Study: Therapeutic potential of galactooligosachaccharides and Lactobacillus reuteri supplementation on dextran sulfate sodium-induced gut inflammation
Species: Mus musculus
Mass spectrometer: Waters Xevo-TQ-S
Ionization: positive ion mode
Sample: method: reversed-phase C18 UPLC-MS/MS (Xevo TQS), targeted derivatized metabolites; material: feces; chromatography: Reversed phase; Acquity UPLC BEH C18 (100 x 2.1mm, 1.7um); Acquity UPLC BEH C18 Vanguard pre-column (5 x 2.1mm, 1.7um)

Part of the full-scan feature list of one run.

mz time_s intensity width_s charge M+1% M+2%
432.010 283 2.2e5 1 - - -
131.900 284 2.1e4 2 - - -
402.001 284 1.8e5 3 - - -
481.100 284 1.7e4 2 - - -
432.010 287 1.9e5 1 - - -
345.000 287 1.7e6 3 - - -
493.100 288 6.3e4 2 - - -
340.000 289 8.6e5 4 - - -
131.900 290 1.2e4 2 - - -
481.100 290 2.1e4 2 - - -
432.010 295 2.0e5 2 - - -
432.010 296 2.5e5 18 - - -
402.001 297 8.8e5 3 - - -
493.100 297 7.4e3 3 - - -
481.100 299 5.1e4 4 - - -
532.200 301 1.2e6 3 - - -
345.000 302 1.4e5 5 - - -
432.010 303 3.9e4 5 - - -
432.010 307 2.0e5 2 - - -
402.001 307 7.3e4 4 - - -
345.000 308 3.0e4 3 - - -
432.010 309 1.9e5 2 - - -
532.200 310 4.0e5 3 - - -
432.010 312 2.0e5 1 - - -
481.100 313 1.0e4 4 - - -
493.100 313 3.4e4 3 - - -
345.000 316 2.6e4 2 - - -
